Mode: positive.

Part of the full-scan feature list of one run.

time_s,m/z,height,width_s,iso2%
8,145.933,2.8e1,8,-
8,182.980,1.7e1,4,-
10,241.891,1.7e1,6,-
11,117.941,2.6e1,4,-
11,135.949,1.7e1,6,-
12,118.946,1.4e1,7,-
12,142.966,1.9e1,5,-
13,128.955,4.9e1,35,-
16,114.970,2.0e1,6,-
18,118.944,1.6e1,10,-
18,258.899,1.7e1,5,-
19,139.970,1.5e1,16,-
20,145.932,3.2e1,5,-
21,130.969,4.5e1,4,-
22,113.967,5.7e1,25,-
22,143.965,2.5e1,12,-
22,135.952,2.0e1,8,-
22,142.964,1.7e1,12,-
23,186.960,3.7e1,9,-
23,135.947,1.9e1,10,-
23,114.971,1.5e1,5,-
25,241.884,1.7e1,3,-
28,135.950,1.9e1,12,-
29,241.892,1.8e1,5,-
30,139.969,1.6e1,12,-
31,117.936,2.3e1,14,-
36,143.967,3.0e1,7,-
36,117.938,2.7e1,6,-
40,118.945,1.8e1,4,-
41,129.143,1.6e1,5,-
42,123.045,5.2e1,4,-
42,583.899,4.5e1,4,-
42,569.853,3.2e1,3,-
42,218.986,1.6e1,4,-
43,100.027,6.0e1,4,-
43,755.846,5.7e1,3,-
43,757.840,5.7e1,4,-
43,754.866,5.6e1,3,-
43,584.893,5.4e1,3,-
43,529.869,4.8e1,4,-
43,482.864,4.1e1,4,-
43,816.793,4.0e1,3,-
43,712.802,3.9e1,3,-
43,417.869,3.8e1,3,-
43,684.830,3.4e1,3,-
43,752.866,3.3e1,4,-
43,827.815,2.1e1,3,-
43,468.918,1.9e1,4,-
43,706.788,1.6e1,2,-
43,475.786,6.4e1,3,-
43,785.825,6.3e1,3,-
43,442.884,6.0e1,4,-
43,786.811,5.6e1,3,-
43,481.855,5.5e1,3,-
43,301.906,5.1e1,3,-
43,615.859,5.1e1,4,-
43,450.907,5.0e1,4,-
43,327.904,4.9e1,4,-
43,784.827,4.8e1,3,-
43,483.856,4.6e1,3,-
43,330.863,4.6e1,4,-
43,900.794,4.2e1,4,60
43,185.965,4.1e1,3,-
43,842.828,3.7e1,2,-
43,898.820,3.7e1,3,-
43,733.755,3.6e1,3,-
43,105.005,3.4e1,4,-
43,115.992,3.2e1,4,-
43,713.806,3.2e1,3,-
43,116.991,3.0e1,4,-
43,367.879,2.9e1,4,-
43,328.902,2.8e1,4,-
43,354.939,2.6e1,3,-
43,149.960,2.3e1,3,-
43,570.842,1.8e1,4,-
43,941.799,1.8e1,2,-
43,829.797,1.7e1,3,-
43,771.825,1.6e1,3,-
43,798.839,1.6e1,4,-
43,589.800,1.5e1,4,-
43,915.779,1.5e1,3,-
44,285.902,5.8e1,3,-
44,452.904,5.7e1,2,-
44,645.859,5.5e1,3,-
44,611.897,5.0e1,3,-
44,870.827,5.0e1,4,-
44,727.860,4.9e1,3,52
44,498.916,4.5e1,4,-
44,133.002,4.1e1,5,-
44,753.872,3.7e1,3,-
44,512.818,3.5e1,4,-
44,681.832,3.0e1,3,-
44,222.912,2.6e1,3,-
44,886.305,2.3e1,4,-
44,369.881,2.3e1,4,-
44,637.816,2.1e1,5,-
51,223.979,5.7e1,2,-
51,322.977,2.8e1,3,-
51,348.785,6.4e1,3,-
52,120.070,4.4e1,6,-
52,222.997,5.2e1,3,-
52,203.055,4.9e1,4,-
52,177.068,4.6e1,3,-
55,527.161,6.5e1,2,-
55,1750.047,6.3e1,3,-
55,134.050,6.2e1,6,-
55,652.233,5.6e1,3,-
55,109.031,4.4e1,2,-
56,112.053,5.0e1,2,-
56,1227.371,4.7e1,3,-
56,146.095,4.6e1,3,-
56,712.205,4.4e1,2,-
56,175.115,3.5e1,6,-
56,187.112,3.4e1,3,-
56,1177.386,3.2e1,2,-
56,1569.512,3.2e1,2,-
56,1033.321,3.0e1,4,-
56,115.042,2.4e1,6,-
56,784.242,2.3e1,2,-
56,381.554,5.9e1,3,-
56,673.174,5.7e1,3,-
56,696.230,5.6e1,3,-
56,152.061,5.0e1,2,-
56,613.167,4.9e1,5,-
56,448.174,3.6e1,4,-
57,475.181,3.8e1,3,-
57,739.158,6.1e1,5,-
57,1201.247,5.2e1,5,-
57,396.037,4.1e1,4,-
57,805.190,3.4e1,5,-
57,354.104,2.8e1,4,-
58,247.045,4.9e1,11,-
58,807.184,1.8e1,2,-
58,241.160,3.5e1,3,-
59,169.016,4.9e1,3,-
59,210.948,2.0e1,4,-
59,261.051,3.8e1,8,-
59,519.009,3.6e1,5,-
59,661.022,1.9e1,3,-
60,897.077,3.3e1,5,-
60,455.012,2.6e1,7,-
60,363.014,1.8e1,4,-
60,499.117,3.5e1,9,-
60,531.062,2.1e1,3,-
61,495.022,2.7e1,4,-
61,463.066,2.4e1,8,-
61,874.084,2.3e1,4,-
61,501.039,2.8e1,5,-
62,147.082,4.5e1,7,-
62,476.165,3.4e1,6,-
62,707.222,2.9e1,2,-
62,724.203,2.0e1,4,-
62,165.060,1.7e1,5,-
62,433.023,1.6e1,5,-
63,836.129,2.3e1,7,-
63,354.112,1.9e1,5,-
63,837.144,3.3e1,10,-
63,279.050,3.2e1,5,-
63,138.056,2.8e1,7,-
63,433.032,2.6e1,7,-
63,576.100,2.3e1,7,-
63,370.081,1.5e1,4,-
64,396.042,6.1e1,12,-
64,265.022,2.2e1,8,-
64,558.097,1.7e1,3,-
65,277.036,6.4e1,10,-
65,361.959,2.4e1,5,-
65,543.142,2.1e1,4,-
65,509.039,1.7e1,3,-
67,495.023,2.5e1,3,-
67,115.043,1.6e1,10,-
69,123.050,2.5e1,7,-
69,113.969,2.0e1,4,-
69,205.958,1.8e1,9,-
69,277.973,5.0e1,4,-
69,230.994,3.6e1,6,-
69,231.974,1.5e1,4,-
70,321.965,2.4e1,3,-
70,322.978,2.2e1,3,-
70,242.994,2.8e1,5,-
71,157.017,3.1e1,5,-
72,139.006,3.4e1,5,-
72,362.998,3.3e1,3,-
72,215.025,1.9e1,6,-
73,139.043,2.5e1,4,-
73,150.063,1.7e1,5,-
73,276.002,2.7e1,7,-
73,175.028,1.5e1,4,-
74,111.015,1.7e1,3,-
74,147.078,4.7e1,10,-
74,363.007,4.2e1,2,-
74,277.114,3.3e1,4,-
74,150.066,1.9e1,4,-
74,545.135,1.6e1,6,-
75,544.082,1.7e1,5,-
75,129.022,4.4e1,8,-
76,230.991,3.3e1,13,-
77,263.967,1.6e1,5,-
77,437.986,2.8e1,7,-
78,113.967,2.0e1,10,-
78,145.964,1.5e1,6,-
79,101.026,2.2e1,6,-
79,152.062,6.1e1,4,-
79,460.209,3.8e1,3,-
80,350.076,4.2e1,2,-
80,242.563,3.3e1,2,-
80,148.062,3.3e1,6,-
80,695.133,3.1e1,2,-
80,124.043,4.6e1,2,-
80,130.090,3.1e1,4,-
81,158.965,1.6e1,6,-
82,201.963,1.5e1,6,-
82,189.044,1.9e1,4,-
84,433.981,2.6e1,3,-
84,134.046,1.8e1,6,-
85,148.066,3.4e1,13,-
85,407.998,2.1e1,8,-
85,271.968,2.0e1,5,-
85,449.972,1.6e1,3,-
85,419.971,6.5e1,6,-
85,401.962,4.2e1,3,-
85,435.968,3.3e1,7,-
85,269.973,2.9e1,5,-
85,141.963,2.8e1,16,-
85,147.077,1.6e1,8,-
85,417.952,1.5e1,4,-
85,314.973,1.5e1,7,-
86,453.985,2.3e1,9,-
86,191.022,1.7e1,6,-
86,175.029,4.2e1,13,-
87,104.055,3.8e1,7,-
87,432.981,1.7e1,4,-
88,143.036,3.7e1,7,-
88,451.988,1.9e1,3,-
89,227.026,3.4e1,4,-
89,452.991,2.9e1,4,-
89,243.996,1.9e1,5,-
89,431.956,2.9e1,3,-
90,449.973,5.4e1,4,-
90,113.026,5.0e1,6,-
90,450.990,5.4e1,4,-
90,405.988,3.5e1,4,-
90,435.982,2.2e1,3,-
90,244.996,1.9e1,6,-
91,227.021,3.6e1,7,-
91,125.025,3.6e1,6,-
91,222.063,3.4e1,3,-
91,141.020,2.9e1,7,-
91,407.030,2.7e1,4,-
91,381.086,5.6e1,7,-
91,347.977,1.4e1,4,-
92,450.984,4.1e1,5,-
92,277.038,3.2e1,5,-
92,365.986,2.0e1,4,-
92,187.115,1.4e1,3,-
92,439.999,4.4e1,6,-
92,442.978,3.4e1,3,-
92,287.979,3.0e1,7,-
92,391.988,3.0e1,4,-
92,589.075,2.7e1,8,-
92,367.004,2.1e1,3,-
93,157.017,6.0e1,9,-
93,215.021,4.9e1,7,-
93,407.043,3.2e1,3,-
93,683.914,2.0e1,5,-
93,261.064,1.9e1,4,-
93,408.010,1.6e1,8,-
93,147.031,3.4e1,6,-
93,874.945,1.6e1,5,-
94,111.010,5.8e1,9,-
94,263.964,3.6e1,5,-
95,187.112,1.6e1,4,-
97,157.023,1.8e1,3,-
97,229.162,3.9e1,7,-
97,673.186,3.0e1,7,-
97,128.957,3.0e1,10,-
99,153.046,1.6e1,6,-
99,568.143,1.5e1,5,-
100,337.594,3.7e1,8,-
102,166.067,3.3e1,8,-
103,256.134,2.6e1,5,-
103,139.003,2.1e1,5,-
103,141.964,4.7e1,18,-
104,148.065,1.6e1,5,-
105,170.087,2.7e1,3,-
105,292.133,1.8e1,4,-
106,186.964,1.6e1,8,-
106,121.068,4.4e1,6,-
107,124.053,4.8e1,6,-
107,524.213,1.8e1,6,-
107,697.102,2.1e1,4,-
107,556.141,2.0e1,4,-
108,385.094,4.9e1,3,-
108,348.076,2.1e1,4,-
108,278.574,1.8e1,3,-
108,313.575,2.4e1,2,-
108,290.571,1.5e1,5,-
109,187.111,1.6e1,3,-
109,420.196,1.8e1,3,-
110,524.202,3.3e1,7,-
110,417.030,2.5e1,4,-
111,205.124,2.4e1,4,-
111,319.987,2.1e1,6,-
111,213.984,2.5e1,6,-
112,205.038,5.0e1,10,-
112,666.078,5.1e1,3,-
112,130.056,4.9e1,5,-
112,538.137,3.1e1,6,-
112,409.089,1.7e1,5,-
113,119.053,5.4e1,5,-
113,189.959,4.1e1,6,-
113,152.062,3.8e1,5,-
113,298.571,3.6e1,3,-
113,219.139,3.5e1,5,-
113,290.986,3.4e1,4,-
114,241.160,5.9e1,10,-
114,260.169,3.3e1,4,-
114,170.050,4.8e1,6,-
114,233.151,3.9e1,5,-
114,189.130,3.0e1,4,-
114,159.032,1.9e1,3,-
115,128.955,3.1e1,10,-
115,186.961,1.6e1,4,-
116,169.017,3.0e1,6,-
116,130.052,1.6e1,6,-
118,260.164,4.8e1,5,-
118,247.134,3.6e1,4,-
119,247.130,4.5e1,4,-
119,219.139,4.3e1,3,-
119,137.066,3.6e1,5,-
119,121.066,3.0e1,4,-
120,311.129,2.0e1,4,-
121,233.152,4.5e1,3,-
121,258.150,2.5e1,5,-
121,288.205,2.0e1,5,-
121,780.327,3.1e1,4,-
121,116.075,2.9e1,4,-
121,516.230,2.4e1,3,-
121,193.136,1.6e1,4,-
121,330.175,1.4e1,5,-
122,288.208,2.9e1,3,-
122,474.224,2.2e1,4,-
125,239.108,3.1e1,4,-
125,261.151,6.0e1,4,-
125,260.169,2.1e1,3,-
126,261.145,6.4e1,5,-
126,111.024,1.8e1,5,-
126,171.034,2.1e1,5,-
126,246.150,1.9e1,4,-
127,334.169,6.4e1,4,-
127,189.965,1.6e1,2,-
127,306.049,2.0e1,4,-
128,241.158,3.2e1,7,-
128,275.118,1.6e1,5,-
129,422.120,3.0e1,4,-
129,384.012,2.0e1,3,-
130,478.115,4.6e1,4,-
130,464.089,2.5e1,6,-
131,481.110,4.9e1,5,-
131,221.098,3.7e1,3,-
131,569.143,2.8e1,3,-
131,186.959,2.0e1,6,-
132,268.108,2.2e1,3,-
133,111.023,2.6e1,13,-
134,574.140,1.5e1,5,-
134,306.046,3.6e1,4,-
134,323.075,1.6e1,4,-
135,351.111,4.3e1,3,-
135,296.132,3.1e1,3,-
135,145.938,1.6e1,8,-
136,206.107,2.0e1,3,-
136,253.124,1.9e1,4,-
137,111.983,1.5e1,6,-
138,186.965,3.0e1,5,-
138,347.192,2.5e1,3,-
138,141.058,1.9e1,4,-
138,464.085,1.8e1,4,-
139,388.223,1.8e1,3,-
139,189.128,6.1e1,3,-
139,388.219,1.7e1,5,-
139,114.976,1.5e1,7,-
140,331.203,1.9e1,3,-
140,283.137,4.5e1,4,-
141,342.168,1.7e1,4,-
141,275.118,1.6e1,5,-
141,297.115,1.9e1,3,-
141,127.072,1.5e1,3,-
142,113.967,6.0e1,30,-
142,179.055,4.1e1,7,-
142,215.144,3.9e1,9,-
142,314.187,3.0e1,4,-
142,271.080,1.6e1,5,-
143,203.057,2.9e1,5,-
143,162.024,1.8e1,7,-
143,318.176,3.5e1,5,-
143,317.188,1.4e1,3,-
144,318.170,3.9e1,3,-
144,117.937,1.4e1,10,-
144,535.133,2.2e1,3,-
145,121.090,2.0e1,5,-
